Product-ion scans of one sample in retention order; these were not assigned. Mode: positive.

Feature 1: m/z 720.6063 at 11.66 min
pic 169.1700 / 27
pic 284.2949 / 34
pic 482.3834 / 100
pic 483.3846 / 33
pic 524.5095 / 52
pic 525.5093 / 46
pic 542.5144 / 55
pic 543.5175 / 29
pic 718.5430 / 24
pic 720.6124 / 98

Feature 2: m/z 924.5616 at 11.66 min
pic 537.2274 / 53
pic 538.2302 / 18
pic 613.2418 / 11
pic 614.2385 / 12
pic 645.2659 / 66
pic 920.5888 / 10
pic 921.5291 / 14
pic 922.0049 / 100
pic 923.0113 / 20
pic 924.5621 / 39

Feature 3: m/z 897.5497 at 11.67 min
pic 531.2371 / 28
pic 559.2353 / 32
pic 563.2670 / 44
pic 564.2670 / 22
pic 591.2599 / 100
pic 592.2626 / 27
pic 622.2789 / 19
pic 623.2866 / 47
pic 624.2858 / 24
pic 897.5568 / 29

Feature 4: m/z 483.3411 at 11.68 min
pic 132.9868 / 8
pic 137.1332 / 7
pic 372.2357 / 5
pic 390.2446 / 9
pic 423.3243 / 28
pic 424.3294 / 10
pic 481.2674 / 7
pic 481.3492 / 5
pic 483.3468 / 100

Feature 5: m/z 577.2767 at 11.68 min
pic 420.2307 / 8
pic 421.2351 / 14
pic 476.2191 / 21
pic 503.2448 / 62
pic 504.2487 / 12
pic 549.2826 / 63
pic 550.2874 / 15
pic 575.3925 / 7
pic 575.4286 / 9
pic 577.2809 / 100

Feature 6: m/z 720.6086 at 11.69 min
pic 266.2841 / 26
pic 284.2985 / 13
pic 482.3840 / 93
pic 483.3878 / 29
pic 524.5116 / 15
pic 525.5107 / 18
pic 542.5126 / 21
pic 543.5218 / 24
pic 718.4694 / 13
pic 720.6118 / 100

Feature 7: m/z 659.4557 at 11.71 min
pic 105.0643 / 13
pic 119.0864 / 10
pic 223.1480 / 13
pic 269.1515 / 10
pic 308.2399 / 9
pic 465.3391 / 9
pic 599.4439 / 11
pic 600.4499 / 9
pic 656.4843 / 8
pic 659.4611 / 100

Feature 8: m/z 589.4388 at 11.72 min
pic 186.0858 / 5
pic 218.1768 / 6
pic 361.2590 / 6
pic 489.2313 / 4
pic 491.4629 / 4
pic 531.2570 / 4
pic 586.4335 / 4
pic 587.4193 / 8
pic 587.7665 / 5
pic 589.4431 / 100

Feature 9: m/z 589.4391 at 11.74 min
pic 257.2428 / 6
pic 420.2879 / 6
pic 479.2625 / 12
pic 481.2669 / 6
pic 492.2520 / 8
pic 535.2617 / 6
pic 586.4551 / 9
pic 587.4043 / 10
pic 587.5573 / 8
pic 589.4434 / 100

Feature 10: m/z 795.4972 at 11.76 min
pic 184.0718 / 9
pic 203.1541 / 11
pic 315.1072 / 10
pic 465.2466 / 10
pic 493.2765 / 23
pic 495.2919 / 16
pic 543.2911 / 18
pic 595.4331 / 9
pic 793.5444 / 13
pic 795.4984 / 100

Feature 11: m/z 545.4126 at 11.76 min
pic 542.4207 / 7
pic 543.3727 / 5
pic 545.4142 / 100

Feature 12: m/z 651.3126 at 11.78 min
pic 311.1475 / 11
pic 477.2109 / 10
pic 477.2403 / 9
pic 563.2706 / 16
pic 564.2699 / 12
pic 578.2881 / 54
pic 579.2872 / 13
pic 605.2941 / 11
pic 625.3169 / 10
pic 651.3137 / 100

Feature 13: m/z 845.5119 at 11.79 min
pic 117.0676 / 5
pic 129.0574 / 5
pic 367.0953 / 6
pic 374.3441 / 6
pic 543.2860 / 22
pic 544.2922 / 12
pic 545.2970 / 9
pic 549.4793 / 9
pic 841.5507 / 13
pic 845.5157 / 100

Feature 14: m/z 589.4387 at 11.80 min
pic 147.0507 / 4
pic 177.0878 / 13
pic 309.1199 / 4
pic 461.2299 / 4
pic 479.2579 / 5
pic 503.2435 / 27
pic 549.2833 / 14
pic 565.2766 / 4
pic 586.2762 / 9
pic 589.4434 / 100

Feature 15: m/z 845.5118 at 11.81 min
pic 121.1022 / 6
pic 187.0506 / 6
pic 364.1885 / 7
pic 372.2885 / 6
pic 470.9576 / 6
pic 543.2883 / 38
pic 544.2955 / 14
pic 545.2951 / 11
pic 563.2915 / 8
pic 845.5168 / 100

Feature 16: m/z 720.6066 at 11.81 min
pic 266.2870 / 10
pic 482.3834 / 91
pic 483.3842 / 23
pic 526.5007 / 8
pic 542.5147 / 9
pic 564.3026 / 9
pic 716.5702 / 11
pic 717.5731 / 8
pic 718.5970 / 10
pic 720.6107 / 100

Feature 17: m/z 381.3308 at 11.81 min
pic 219.1293 / 6
pic 287.6651 / 6
pic 379.3712 / 9
pic 381.3331 / 100

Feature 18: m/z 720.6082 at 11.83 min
pic 390.2417 / 10
pic 391.2591 / 9
pic 482.3837 / 100
pic 483.3875 / 33
pic 484.3972 / 7
pic 542.5104 / 7
pic 660.4839 / 7
pic 718.5291 / 8
pic 718.6209 / 8
pic 720.6152 / 82

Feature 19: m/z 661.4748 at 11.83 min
pic 388.2319 / 13
pic 485.2367 / 15
pic 503.2328 / 16
pic 549.2860 / 21
pic 559.2722 / 100
pic 560.2714 / 24
pic 577.2778 / 21
pic 587.2692 / 39
pic 619.2927 / 20
pic 659.4599 / 24

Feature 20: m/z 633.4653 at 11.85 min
pic 171.0614 / 3
pic 200.0995 / 3
pic 230.1106 / 3
pic 391.2469 / 5
pic 519.3187 / 3
pic 561.2797 / 4
pic 562.2994 / 5
pic 630.4554 / 5
pic 631.4426 / 3
pic 633.4706 / 100

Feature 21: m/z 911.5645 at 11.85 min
pic 565.2385 / 9
pic 579.2608 / 18
pic 580.2520 / 7
pic 607.2604 / 6
pic 631.2543 / 11
pic 639.2820 / 15
pic 657.3455 / 19
pic 658.3473 / 11
pic 909.5499 / 11
pic 911.5726 / 100

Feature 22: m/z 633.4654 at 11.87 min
pic 127.0387 / 2
pic 142.0575 / 2
pic 200.1017 / 2
pic 376.2299 / 3
pic 390.2448 / 4
pic 517.2485 / 2
pic 561.2833 / 5
pic 562.2789 / 3
pic 631.4387 / 4
pic 633.4689 / 100

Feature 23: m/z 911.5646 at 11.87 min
pic 471.2383 / 9
pic 527.3044 / 8
pic 565.2433 / 8
pic 579.2578 / 10
pic 639.2829 / 17
pic 657.3472 / 16
pic 658.3475 / 7
pic 749.5140 / 8
pic 909.5428 / 7
pic 911.5676 / 100

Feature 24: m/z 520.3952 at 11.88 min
pic 181.1180 / 9
pic 191.1078 / 15
pic 232.1260 / 9
pic 236.1399 / 10
pic 250.1459 / 32
pic 251.1505 / 13
pic 271.1521 / 10
pic 278.1320 / 13
pic 296.1485 / 10
pic 520.3979 / 100

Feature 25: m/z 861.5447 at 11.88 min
pic 415.1730 / 100
pic 416.1786 / 25
pic 471.2386 / 78
pic 527.2979 / 73
pic 528.3044 / 31
pic 637.3026 / 39
pic 693.3632 / 55
pic 694.3625 / 43
pic 731.4152 / 31
pic 749.4272 / 43

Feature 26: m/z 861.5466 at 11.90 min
pic 163.1107 / 33
pic 415.1734 / 68
pic 471.2366 / 75
pic 527.3016 / 100
pic 528.2993 / 40
pic 637.2981 / 39
pic 693.3615 / 67
pic 749.4220 / 67
pic 750.4249 / 28
pic 861.5486 / 32

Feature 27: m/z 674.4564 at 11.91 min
pic 188.0526 / 41
pic 294.1261 / 73
pic 335.2141 / 44
pic 391.2792 / 50
pic 421.2635 / 69
pic 591.2537 / 45
pic 671.5082 / 67
pic 671.5734 / 48
pic 672.5364 / 67
pic 674.4628 / 100

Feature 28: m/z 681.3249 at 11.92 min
pic 465.2273 / 16
pic 480.2512 / 13
pic 503.2431 / 19
pic 504.2469 / 9
pic 549.2845 / 30
pic 550.2883 / 10
pic 593.2750 / 80
pic 594.2783 / 30
pic 649.3007 / 9
pic 681.3284 / 100

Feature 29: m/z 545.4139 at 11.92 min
pic 112.0461 / 3
pic 142.0589 / 4
pic 143.0658 / 7
pic 159.1180 / 4
pic 210.1800 / 5
pic 334.1768 / 5
pic 419.2752 / 14
pic 542.4399 / 3
pic 543.3875 / 7
pic 545.4160 / 100

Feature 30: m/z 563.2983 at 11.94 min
pic 311.2573 / 100
pic 312.2601 / 23
pic 433.1915 / 14
pic 435.2544 / 15
pic 447.2187 / 15
pic 461.2399 / 16
pic 535.2756 / 22
pic 535.2975 / 21
pic 547.4731 / 48
pic 563.2997 / 83

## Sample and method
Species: Cyanobacteria
MS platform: maXis
Preparation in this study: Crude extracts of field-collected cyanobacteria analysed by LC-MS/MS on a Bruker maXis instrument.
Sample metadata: method: maXis LC-MS/MS; material: field-collected marine cyanobacteria crude extract
Title: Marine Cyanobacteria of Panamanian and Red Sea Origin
